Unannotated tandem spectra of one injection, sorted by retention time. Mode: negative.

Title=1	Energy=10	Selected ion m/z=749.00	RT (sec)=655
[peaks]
689.36[100], 227.21[93], 748.91[80], 253.23[79], 728.89[52], 668.91[46], 366.98[44], 648.91[39]
228.25[38], 708.85[35]

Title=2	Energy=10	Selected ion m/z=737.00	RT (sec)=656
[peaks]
716.85[100], 736.88[76], 450.18[55], 696.87[54], 552.91[53], 636.95[50], 304.29[45], 303.24[44]
492.92[41], 676.90[41]

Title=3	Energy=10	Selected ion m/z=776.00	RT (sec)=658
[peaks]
716.31[100], 254.22[89], 253.25[62], 631.99[29], 442.00[24], 479.19[24], 775.78[21], 227.23[19]
464.02[19], 484.13[19]

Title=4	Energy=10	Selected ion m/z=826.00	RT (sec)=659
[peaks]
825.90[100], 303.29[69], 597.90[61], 765.83[61], 345.20[52], 805.85[52], 705.94[43], 639.85[38]
785.78[36], 447.94[29]

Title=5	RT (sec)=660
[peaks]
358.96[100], 722.07[66], 340.00[64], 749.15[50], 314.57[41], 673.36[32], 523.00[29], 559.00[29]
775.70[28], 301.18[27]

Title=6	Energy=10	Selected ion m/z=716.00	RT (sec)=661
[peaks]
312.28[100], 695.90[66], 531.89[65], 595.95[52], 675.90[47], 485.91[42], 715.99[42], 513.95[39]
551.94[38], 331.05[36]

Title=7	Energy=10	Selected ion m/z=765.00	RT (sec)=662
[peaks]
540.90[100], 764.89[97], 604.91[91], 620.90[83], 724.87[83], 381.10[80], 684.89[75], 500.91[73]
476.88[72], 520.97[72]

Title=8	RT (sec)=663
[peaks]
358.57[100], 303.00[37], 776.86[32], 339.86[27], 748.88[25], 689.00[22], 673.08[16], 393.25[15]
334.93[12], 935.00[12]

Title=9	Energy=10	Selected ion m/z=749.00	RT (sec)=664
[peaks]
748.87[100], 689.37[80], 227.25[61], 628.85[49], 688.88[44], 464.87[43], 544.96[38], 728.87[38]
377.05[36], 708.91[36]

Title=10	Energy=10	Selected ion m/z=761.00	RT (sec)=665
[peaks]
572.92[100], 321.10[96], 720.91[93], 600.86[86], 325.35[79], 536.90[79], 377.10[75], 568.90[75]
414.89[68], 506.83[68]

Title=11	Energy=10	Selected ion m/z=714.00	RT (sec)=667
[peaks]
713.91[100], 253.20[94], 429.88[53], 406.00[47], 449.96[41], 673.95[30], 633.90[28], 355.92[26]
569.96[26], 377.92[24]

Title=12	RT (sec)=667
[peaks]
760.87[100], 358.91[69], 723.33[55], 673.26[49], 748.83[33], 773.92[27], 418.67[25], 321.86[24]
386.50[24], 535.00[23]

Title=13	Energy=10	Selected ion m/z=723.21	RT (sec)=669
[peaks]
722.90[100], 538.93[83], 478.91[80], 438.90[65], 702.87[65], 554.95[64], 663.34[63], 395.06[61]
490.98[56], 704.85[53]

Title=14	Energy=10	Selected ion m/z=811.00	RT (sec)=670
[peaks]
303.28[100], 304.25[85], 586.91[55], 792.89[52], 522.96[39], 811.38[33], 730.83[32], 409.91[30]
810.82[30], 790.89[29]

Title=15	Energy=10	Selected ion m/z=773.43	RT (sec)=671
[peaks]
773.37[100], 417.20[54], 281.27[30], 509.16[23], 491.17[21], 713.40[8], 153.15[7], 403.05[7]
568.90[7], 307.32[7]

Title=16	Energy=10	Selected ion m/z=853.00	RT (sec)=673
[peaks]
668.94[100], 686.99[91], 852.88[78], 608.96[71], 588.94[67], 319.03[66], 672.91[65], 772.94[65]
377.02[63], 648.93[61]

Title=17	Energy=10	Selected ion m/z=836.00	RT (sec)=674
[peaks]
303.24[100], 836.36[72], 835.97[31], 303.65[29], 505.94[23], 412.91[22], 651.93[22], 305.08[18]
602.04[16], 329.29[16]

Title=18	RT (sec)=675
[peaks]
748.23[100], 673.84[44], 359.12[39], 446.00[34], 531.25[28], 338.88[24], 720.30[23], 664.00[22]
761.88[20], 454.27[17]

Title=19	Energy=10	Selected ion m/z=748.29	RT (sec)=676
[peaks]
688.37[100], 255.24[68], 452.17[52], 391.21[47], 748.39[47], 253.22[41], 227.19[33], 282.28[22]
687.91[19], 478.30[16]

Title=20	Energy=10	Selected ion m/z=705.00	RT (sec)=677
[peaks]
544.85[100], 584.87[97], 644.86[94], 684.86[79], 377.03[73], 497.08[73], 347.12[67], 327.05[64]
356.99[64], 426.95[64]

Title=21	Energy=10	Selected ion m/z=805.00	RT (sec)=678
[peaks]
804.86[100], 172.10[95], 784.88[73], 684.96[64], 664.88[52], 394.99[42], 704.92[42], 542.92[41]
580.87[41], 620.88[41]

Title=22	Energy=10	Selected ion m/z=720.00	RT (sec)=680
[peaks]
719.91[100], 659.89[73], 639.86[45], 599.98[42], 720.39[42], 571.91[41], 253.25[38], 365.08[38]
552.05[38], 595.94[38]

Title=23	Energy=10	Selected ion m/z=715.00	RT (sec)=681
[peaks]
714.89[100], 490.92[56], 470.95[54], 530.90[53], 674.86[53], 510.94[49], 554.95[48], 654.88[48]
694.84[44], 446.95[40]

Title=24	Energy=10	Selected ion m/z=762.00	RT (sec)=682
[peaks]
452.21[100], 327.25[60], 762.34[41], 255.25[26], 761.90[25], 299.59[21], 253.16[16], 329.25[14]
283.22[12], 368.50[11]

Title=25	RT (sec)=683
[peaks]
762.90[100], 850.55[59], 774.79[38], 723.00[37], 673.38[32], 358.79[27], 747.86[23], 660.72[18]
686.92[18], 714.21[13]

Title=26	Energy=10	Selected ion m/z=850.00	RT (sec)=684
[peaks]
790.45[100], 480.15[56], 327.17[53], 159.10[34], 804.40[29], 309.01[24], 255.19[23], 457.92[23]
626.05[21], 331.21[20]

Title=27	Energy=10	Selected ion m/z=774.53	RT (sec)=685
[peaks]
714.35[100], 774.41[80], 255.21[78], 253.23[59], 510.22[32], 281.23[24], 478.16[23], 480.20[22]
476.18[21], 251.15[17]

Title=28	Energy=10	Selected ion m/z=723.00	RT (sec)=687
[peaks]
303.27[100], 722.92[76], 416.95[54], 454.94[51], 576.95[43], 476.89[40], 255.24[39], 439.01[37]
702.85[37], 458.93[36]

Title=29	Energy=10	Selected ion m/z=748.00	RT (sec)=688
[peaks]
748.36[100], 391.15[45], 747.91[35], 688.37[33], 281.32[28], 452.16[28], 255.24[27], 563.85[27]
459.95[19], 227.19[17]

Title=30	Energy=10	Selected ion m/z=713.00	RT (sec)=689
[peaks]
712.90[100], 672.89[35], 652.87[33], 339.05[31], 692.86[27], 528.98[26], 632.90[25], 508.89[23]
568.93[23], 393.00[20]

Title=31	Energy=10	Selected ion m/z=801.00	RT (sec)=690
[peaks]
741.37[100], 309.34[96], 503.16[67], 700.95[62], 594.95[60], 281.25[49], 597.00[47], 498.90[42]
299.00[39], 282.21[38]

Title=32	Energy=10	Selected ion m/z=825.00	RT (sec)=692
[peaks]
303.24[100], 824.89[93], 784.86[62], 744.91[61], 724.98[60], 305.24[54], 600.95[46], 664.85[43]
804.79[43], 661.01[39]

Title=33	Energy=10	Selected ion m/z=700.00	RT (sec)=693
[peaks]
281.21[100], 253.23[90], 699.96[40], 282.26[39], 254.22[30], 401.30[21], 352.23[15], 435.13[13]
375.17[11], 579.99[11]

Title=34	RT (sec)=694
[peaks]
762.77[100], 673.80[45], 747.92[16], 789.16[14], 774.73[9], 723.77[7], 699.96[7], 850.78[5]
800.83[3], 714.53[3]

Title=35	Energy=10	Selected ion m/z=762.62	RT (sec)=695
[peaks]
255.23[100], 327.26[97], 452.17[77], 283.25[22], 762.49[18], 434.20[11], 762.30[8], 233.15[4]
309.28[3], 716.44[3]

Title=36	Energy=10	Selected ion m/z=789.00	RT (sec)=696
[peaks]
281.23[100], 328.23[72], 478.22[52], 789.32[49], 282.24[42], 479.23[39], 255.22[37], 327.26[23]
403.00[20], 538.95[20]

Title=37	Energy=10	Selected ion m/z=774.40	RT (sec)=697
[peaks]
774.36[100], 714.34[73], 491.30[28], 255.21[26], 417.27[20], 480.23[20], 281.22[20], 418.15[19]
251.20[18], 510.14[16]

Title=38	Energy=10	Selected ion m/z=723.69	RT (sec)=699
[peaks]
303.26[100], 547.34[67], 703.96[58], 256.18[54], 449.82[50], 723.39[38], 415.92[33], 453.93[25]
499.99[25], 579.77[25]

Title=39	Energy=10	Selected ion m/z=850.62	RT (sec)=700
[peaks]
480.29[100], 327.22[75], 790.36[63], 255.21[13], 283.28[12], 850.95[12], 331.30[9], 464.84[9]
850.42[8], 646.84[8]

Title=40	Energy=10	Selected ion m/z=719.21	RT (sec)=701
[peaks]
719.39[100], 698.87[81], 718.99[62], 552.92[49], 454.88[48], 303.14[45], 538.97[44], 494.87[41]
515.03[41], 474.92[40]

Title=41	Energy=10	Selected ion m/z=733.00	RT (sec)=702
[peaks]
732.90[100], 548.98[62], 428.97[45], 544.91[42], 448.98[36], 384.99[33], 488.90[33], 712.97[33]
672.85[32], 508.94[31]

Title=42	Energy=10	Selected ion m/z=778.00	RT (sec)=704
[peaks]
255.27[100], 718.46[89], 717.41[45], 253.24[42], 479.22[41], 256.31[33], 281.22[30], 331.36[20]
454.00[19], 504.99[19]

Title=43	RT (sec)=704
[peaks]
776.85[100], 750.91[74], 690.31[30], 716.90[20], 827.04[12], 788.88[12], 738.90[7], 763.03[5]
673.54[4], 699.81[3]

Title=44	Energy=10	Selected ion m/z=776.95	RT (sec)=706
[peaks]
255.22[100], 716.39[64], 717.38[51], 478.21[39], 253.25[38], 506.24[36], 227.18[29], 281.27[20]
256.27[19], 507.30[12]

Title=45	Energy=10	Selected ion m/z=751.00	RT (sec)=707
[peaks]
691.37[100], 255.24[81], 227.19[74], 690.40[47], 453.20[28], 452.21[26], 480.23[17], 256.28[16]
428.96[10], 228.19[9]

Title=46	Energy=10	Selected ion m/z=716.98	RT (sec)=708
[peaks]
255.23[100], 636.90[74], 253.23[70], 281.25[41], 488.85[38], 716.95[38], 479.20[35], 478.20[34]
228.24[32], 254.20[31]

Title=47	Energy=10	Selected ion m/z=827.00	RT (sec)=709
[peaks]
303.23[100], 304.24[36], 767.38[25], 255.24[14], 480.25[13], 766.39[8], 481.17[6], 642.91[4]
259.24[4], 332.99[4]

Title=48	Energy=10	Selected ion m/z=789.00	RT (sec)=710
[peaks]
788.84[100], 789.36[77], 550.99[60], 580.95[60], 504.88[48], 471.01[45], 525.09[45], 564.97[45]
255.21[40], 768.78[40]

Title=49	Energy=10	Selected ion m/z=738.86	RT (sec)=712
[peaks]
303.25[100], 255.26[19], 303.92[13], 452.19[13], 304.23[9], 400.90[4], 259.28[4], 512.85[4]
738.91[3], 395.10[3]

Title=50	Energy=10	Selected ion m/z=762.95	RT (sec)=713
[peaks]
762.91[100], 742.92[62], 702.94[56], 472.97[52], 518.90[51], 598.93[50], 532.92[48], 722.90[44]
422.95[43], 478.90[43]

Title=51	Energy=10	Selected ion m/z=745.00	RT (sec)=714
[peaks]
536.39[100], 537.45[73], 744.93[56], 506.46[25], 500.92[22], 520.93[21], 560.90[21], 456.95[20]
524.97[20], 704.93[20]

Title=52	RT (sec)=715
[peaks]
776.90[100], 688.95[46], 750.68[35], 716.59[31], 738.91[7], 302.90[7], 788.65[4], 764.15[4]
802.94[3]

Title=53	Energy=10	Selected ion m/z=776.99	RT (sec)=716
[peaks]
717.38[100], 255.28[83], 479.23[42], 480.21[42], 573.15[33], 716.41[33], 478.21[31], 253.21[30]
256.26[18], 447.00[14]

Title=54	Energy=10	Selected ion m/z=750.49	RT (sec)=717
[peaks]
690.40[100], 255.23[79], 227.19[61], 452.21[42], 480.27[19], 255.56[8], 421.16[5], 434.18[5]
227.65[4], 462.23[2]

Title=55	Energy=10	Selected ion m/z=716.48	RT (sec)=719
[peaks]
255.22[100], 716.42[72], 253.20[36], 478.22[33], 281.24[28], 253.40[22], 282.25[17], 480.26[15]
255.63[12], 444.89[6]

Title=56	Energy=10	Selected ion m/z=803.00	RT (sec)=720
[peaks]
743.39[100], 281.20[61], 742.43[53], 253.24[36], 255.23[27], 594.99[22], 282.30[22], 478.16[15]
554.86[14], 256.29[12]

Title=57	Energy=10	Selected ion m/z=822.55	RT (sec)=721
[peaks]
331.23[100], 716.38[71], 303.24[60], 305.28[53], 822.43[28], 331.50[24], 403.21[19], 255.24[15]
536.26[14], 401.24[12]

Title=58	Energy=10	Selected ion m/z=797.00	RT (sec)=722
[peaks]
305.20[100], 464.93[52], 756.91[50], 306.21[48], 572.88[45], 656.86[45], 303.22[39], 409.05[38]
776.87[38], 452.93[34]

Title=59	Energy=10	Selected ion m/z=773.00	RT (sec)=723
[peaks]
462.24[100], 773.39[47], 463.25[43], 444.24[36], 281.28[29], 508.19[27], 375.19[21], 727.29[21]
772.87[18], 528.91[17]

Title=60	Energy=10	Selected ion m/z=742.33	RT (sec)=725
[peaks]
255.25[100], 742.36[100], 281.23[99], 279.21[58], 478.23[42], 280.22[26], 253.18[18], 504.18[14]
410.05[12], 742.64[12]

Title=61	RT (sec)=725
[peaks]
776.61[100], 802.82[38], 715.72[38], 772.61[37], 701.88[27], 765.21[26], 750.97[25], 742.08[16]
517.55[14], 788.99[12]

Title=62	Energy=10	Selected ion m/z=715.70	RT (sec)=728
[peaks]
715.42[100], 255.27[39], 280.10[30], 254.31[22], 387.29[21], 452.18[19], 453.21[19], 279.23[17]
281.24[17], 282.39[17]

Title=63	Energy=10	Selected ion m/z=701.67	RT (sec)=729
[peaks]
281.25[100], 255.20[62], 701.35[30], 437.20[16], 463.29[13], 465.16[11], 282.30[4], 255.41[4]
255.64[4], 462.11[3]

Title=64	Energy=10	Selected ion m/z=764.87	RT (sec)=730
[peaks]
329.32[100], 303.23[45], 255.25[28], 285.22[22], 301.21[21], 330.23[17], 359.20[15], 718.36[15]
452.39[12], 281.23[10]

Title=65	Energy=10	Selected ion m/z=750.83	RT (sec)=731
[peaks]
464.21[100], 303.23[38], 463.19[36], 304.20[34], 281.21[23], 255.24[23], 227.15[20], 462.15[19]
750.47[19], 445.25[18]

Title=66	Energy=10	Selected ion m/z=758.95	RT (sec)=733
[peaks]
758.88[100], 281.25[57], 494.25[55], 698.91[52], 375.17[50], 514.93[50], 510.94[48], 494.91[42]
464.94[39], 419.02[38]

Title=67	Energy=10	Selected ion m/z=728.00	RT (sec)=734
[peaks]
281.24[100], 728.38[86], 375.21[56], 464.22[46], 401.21[40], 301.23[37], 267.26[30], 727.65[29]
281.95[27], 282.36[23]

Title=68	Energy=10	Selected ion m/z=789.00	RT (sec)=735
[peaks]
788.96[100], 544.92[91], 708.83[85], 668.94[74], 748.85[72], 580.92[64], 564.91[57], 427.09[53]
432.90[53], 465.13[51]

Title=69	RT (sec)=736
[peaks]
716.79[100], 776.35[15], 766.77[14], 700.01[13], 690.57[11], 596.72[7], 790.70[7], 672.99[7]
622.92[6], 750.90[5]

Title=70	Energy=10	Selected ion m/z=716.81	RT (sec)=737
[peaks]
716.45[100], 281.22[86], 255.28[56], 452.21[36], 453.12[6], 478.35[6], 676.92[5], 716.75[4]
460.23[3], 478.17[3]

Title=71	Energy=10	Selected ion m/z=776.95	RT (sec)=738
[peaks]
331.26[100], 462.21[47], 329.24[27], 255.25[26], 332.33[15], 483.95[15], 253.21[12], 444.29[12]
464.21[11], 478.20[11]

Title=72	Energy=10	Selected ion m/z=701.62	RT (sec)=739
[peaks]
465.22[100], 701.41[86], 281.28[82], 255.26[81], 253.23[61], 464.22[60], 254.19[47], 661.98[38]
437.17[33], 464.52[30]

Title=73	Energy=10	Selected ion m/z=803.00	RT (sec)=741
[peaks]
594.51[100], 391.04[54], 802.77[41], 253.29[40], 602.91[39], 328.96[38], 302.24[35], 303.12[34]
534.93[32], 558.90[26]

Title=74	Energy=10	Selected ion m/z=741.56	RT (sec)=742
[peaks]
306.26[100], 305.25[78], 741.49[50], 281.20[37], 695.44[33], 741.79[20], 661.94[19], 701.95[14]
255.24[12], 517.89[11]

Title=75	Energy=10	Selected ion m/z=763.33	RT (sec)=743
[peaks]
717.48[100], 407.22[20], 763.51[11], 406.22[9], 389.23[7], 405.23[6], 387.20[5], 503.35[4]
406.64[3], 390.98[3]

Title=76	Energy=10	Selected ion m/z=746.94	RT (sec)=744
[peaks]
687.45[100], 181.10[80], 436.22[71], 502.91[64], 283.24[57], 458.90[45], 434.99[42], 389.00[39]
414.95[38], 706.91[38]

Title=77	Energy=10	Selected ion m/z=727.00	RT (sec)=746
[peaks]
281.26[100], 462.24[77], 463.24[37], 444.21[26], 282.26[20], 281.71[18], 680.49[15], 401.19[11]
402.94[10], 432.24[10]

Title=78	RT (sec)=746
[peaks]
716.72[100], 690.61[14], 700.89[11], 641.72[5], 776.93[2], 668.87[2]

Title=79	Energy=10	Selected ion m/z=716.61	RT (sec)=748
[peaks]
281.21[100], 255.25[68], 716.40[52], 452.18[22], 255.60[12], 478.20[9], 253.19[5], 283.26[5]
460.30[4], 281.77[4]

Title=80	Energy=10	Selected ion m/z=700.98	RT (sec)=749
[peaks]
281.22[100], 282.30[62], 255.27[43], 436.23[29], 444.86[12], 437.09[10], 462.19[10], 281.74[9]
253.22[8], 432.95[7]

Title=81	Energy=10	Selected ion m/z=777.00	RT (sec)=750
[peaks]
331.27[100], 332.27[59], 462.23[47], 313.33[28], 463.25[19], 464.25[15], 776.64[12], 436.25[11]
331.84[9], 776.86[9]

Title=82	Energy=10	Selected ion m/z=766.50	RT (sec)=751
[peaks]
303.22[100], 480.23[18], 766.39[12], 283.24[9], 305.25[8], 331.28[4], 301.16[2]

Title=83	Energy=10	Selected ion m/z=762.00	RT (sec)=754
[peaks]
715.46[100], 405.21[75], 716.47[50], 387.22[26], 406.22[14], 761.77[10], 281.23[7], 466.27[5]
682.05[4], 388.24[4]

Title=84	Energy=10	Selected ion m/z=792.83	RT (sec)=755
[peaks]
329.23[100], 331.26[80], 309.40[31], 480.29[29], 792.45[23], 465.15[20], 283.29[15], 332.34[15]
792.94[15], 309.22[11]

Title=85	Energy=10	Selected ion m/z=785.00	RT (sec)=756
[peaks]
784.89[100], 560.96[39], 500.92[34], 640.98[33], 540.96[30], 624.93[30], 460.94[28], 520.91[28]
584.96[27], 429.04[26]

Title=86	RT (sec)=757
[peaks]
716.96[100], 701.00[81], 690.84[21], 674.61[11], 743.37[3], 776.71[2], 802.75[2]

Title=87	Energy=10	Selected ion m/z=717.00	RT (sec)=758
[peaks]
255.24[100], 281.21[95], 282.21[71], 256.23[45], 481.24[40], 716.97[29], 255.56[19], 281.57[17]
453.19[17], 552.86[16]

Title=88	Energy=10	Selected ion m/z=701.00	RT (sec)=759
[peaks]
281.24[100], 436.22[92], 437.22[90], 255.27[62], 701.40[45], 282.25[38], 418.25[32], 419.26[22]
281.64[15], 462.30[14]

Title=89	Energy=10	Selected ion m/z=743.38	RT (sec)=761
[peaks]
281.25[100], 282.22[86], 743.40[57], 479.24[37], 478.20[33], 282.66[18], 461.12[13], 309.24[11]
281.69[9], 418.91[5]

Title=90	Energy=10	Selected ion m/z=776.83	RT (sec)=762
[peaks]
331.26[100], 462.19[35], 464.27[34], 329.25[21], 343.30[13], 331.67[10], 446.27[10], 466.30[10]
253.24[8], 465.31[8]

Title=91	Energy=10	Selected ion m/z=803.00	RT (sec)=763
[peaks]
802.90[100], 534.94[71], 439.01[58], 682.85[50], 782.91[50], 638.93[47], 762.87[47], 313.31[39]
743.43[39], 642.87[37]

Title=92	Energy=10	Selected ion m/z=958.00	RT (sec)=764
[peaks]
957.80[100], 139.06[25], 713.95[21], 897.99[21], 693.90[19], 560.94[17], 633.72[17], 758.05[15]
837.94[14], 893.88[14]

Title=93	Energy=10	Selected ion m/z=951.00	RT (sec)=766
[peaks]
830.82[100], 371.01[76], 592.85[76], 716.77[71], 950.76[71], 606.95[69], 727.03[69], 515.05[67]
650.91[67], 474.88[57]

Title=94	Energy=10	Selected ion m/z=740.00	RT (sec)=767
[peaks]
739.89[100], 680.02[54], 719.90[45], 305.26[37], 699.88[35], 555.93[31], 639.92[29], 619.89[25]
515.92[24], 599.95[23]

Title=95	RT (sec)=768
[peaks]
701.13[100], 717.03[91], 804.82[29], 778.55[27], 690.48[16], 744.91[14], 675.04[11], 750.82[5]
791.12[3], 358.88[3]

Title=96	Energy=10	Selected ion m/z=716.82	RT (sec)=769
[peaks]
281.24[100], 255.25[99], 716.44[55], 452.19[26], 283.27[18], 253.21[11], 426.92[7], 364.94[6]
453.08[6], 400.96[6]

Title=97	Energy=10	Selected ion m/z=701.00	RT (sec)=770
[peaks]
281.24[100], 437.21[86], 436.23[61], 282.26[53], 418.21[46], 255.21[19], 419.28[18], 462.18[18]
376.21[16], 463.23[14]

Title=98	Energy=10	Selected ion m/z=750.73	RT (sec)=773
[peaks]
331.24[100], 303.24[99], 464.24[68], 259.28[35], 305.20[30], 446.25[25], 704.62[24], 486.89[16]
690.34[16], 331.73[15]

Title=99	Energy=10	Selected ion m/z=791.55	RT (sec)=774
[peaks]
745.63[100], 731.41[68], 281.25[47], 481.22[46], 493.27[36], 791.37[29], 327.29[23], 607.89[22]
462.29[21], 513.92[20]

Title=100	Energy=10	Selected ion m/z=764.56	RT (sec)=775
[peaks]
718.50[100], 480.23[19], 515.13[16], 255.22[13], 471.10[11], 581.00[11], 620.82[10], 427.06[10]
484.84[10], 241.19[9]

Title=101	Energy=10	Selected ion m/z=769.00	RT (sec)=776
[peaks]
305.23[100], 768.88[38], 306.29[37], 504.92[24], 307.36[19], 437.22[19], 524.90[17], 281.26[15]
708.96[14], 464.93[14]

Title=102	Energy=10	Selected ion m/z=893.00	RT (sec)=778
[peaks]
892.90[100], 852.83[98], 748.86[74], 608.93[68], 872.85[64], 648.94[59], 421.02[54], 628.94[53]
467.86[52], 568.92[52]

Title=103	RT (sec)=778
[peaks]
804.99[100], 778.84[93], 717.48[90], 701.48[79], 744.78[24], 690.44[9], 768.90[8], 675.58[6]
750.72[4], 795.31[4]

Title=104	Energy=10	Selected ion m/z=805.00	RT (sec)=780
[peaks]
745.46[100], 255.25[79], 281.24[62], 744.43[60], 506.31[49], 480.25[38], 364.91[20], 507.29[18]
481.17[15], 256.17[9]

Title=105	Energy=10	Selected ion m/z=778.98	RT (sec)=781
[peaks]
255.21[100], 718.40[57], 331.24[42], 719.46[29], 480.19[24], 359.31[23], 256.25[18], 332.30[16]
464.26[12], 480.39[11]

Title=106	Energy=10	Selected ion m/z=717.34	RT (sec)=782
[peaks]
281.28[100], 255.23[70], 717.35[54], 256.31[48], 453.16[26], 512.90[21], 282.26[19], 504.95[16]
452.24[14], 336.87[13]

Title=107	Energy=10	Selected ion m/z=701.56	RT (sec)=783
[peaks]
281.25[100], 436.22[53], 437.19[49], 282.30[45], 701.40[43], 463.20[18], 255.24[17], 418.24[17]
419.29[12], 282.59[9]

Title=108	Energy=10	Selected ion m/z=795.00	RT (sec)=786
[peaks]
332.20[100], 331.39[84], 794.92[47], 514.83[45], 614.90[42], 463.27[37], 331.21[34], 588.98[32]
325.09[21], 540.91[21]

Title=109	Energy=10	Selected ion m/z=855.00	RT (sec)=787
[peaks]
303.24[100], 331.24[42], 304.26[25], 794.45[24], 508.25[19], 306.24[15], 305.34[11], 795.40[11]
509.22[10], 283.35[9]

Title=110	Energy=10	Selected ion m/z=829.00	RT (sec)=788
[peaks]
305.23[100], 367.32[85], 768.51[49], 564.90[30], 828.96[29], 769.41[23], 584.90[20], 728.90[19]
604.87[19], 624.90[18]

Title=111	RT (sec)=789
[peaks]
778.91[100], 804.91[74], 717.90[41], 701.07[24], 744.78[20], 675.00[3], 690.49[3], 768.58[2]

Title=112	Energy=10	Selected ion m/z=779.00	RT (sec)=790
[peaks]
255.23[100], 719.44[71], 256.23[50], 480.21[47], 481.19[46], 718.38[31], 331.24[20], 504.95[12]
484.92[10], 718.72[10]

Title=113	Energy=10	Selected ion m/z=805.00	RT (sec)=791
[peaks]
745.43[100], 281.24[86], 255.22[58], 744.43[57], 506.28[31], 480.20[18], 507.25[14], 256.21[12]
481.21[9], 282.21[8]

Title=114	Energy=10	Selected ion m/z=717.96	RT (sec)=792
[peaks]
255.28[100], 256.18[45]

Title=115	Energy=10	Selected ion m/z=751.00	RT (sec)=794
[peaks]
331.23[100], 303.21[66], 304.28[54], 464.20[38], 730.85[36], 750.85[34], 465.23[33], 437.22[32]
332.26[29], 446.25[27]

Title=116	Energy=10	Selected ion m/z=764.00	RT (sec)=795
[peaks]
255.17[100], 619.95[75], 430.03[71], 704.37[69], 603.99[62], 763.85[60], 536.05[56], 450.22[54]
241.19[50], 623.90[48]

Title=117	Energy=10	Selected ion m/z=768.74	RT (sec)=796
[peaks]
305.26[100], 255.24[33], 718.39[21], 303.17[20], 480.26[18], 281.25[16], 464.96[13], 768.40[12]
436.17[12], 719.05[9]

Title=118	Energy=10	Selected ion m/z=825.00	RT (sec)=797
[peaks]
719.37[100], 255.25[79], 718.34[48], 481.28[45], 256.26[39], 724.85[38], 500.90[33], 333.02[31]
480.21[30], 744.90[29]

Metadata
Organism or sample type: Mus musculus
Instrument: ABI Sciex 5500 QTrap
Study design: Lipidomics of mouse embryonic lenses at E18.5 comparing Gpx4 knockout with wild type to test how GPX4 loss affects phospholipids and oxidized phospholipids. Four pooled lens samples per genotype were each acquired with three scan types.
Time: embryonic day 18.5
Genotype: Gpx4 knockout
Material: embryonic eye lens
Method: precursor scan 255, negative mode, C18
Sample: sample source: Eye lens tissue
Study: Deficiency in glutathione peroxidase 4 (GPX4) results in abnormal lens development and newborn cataract
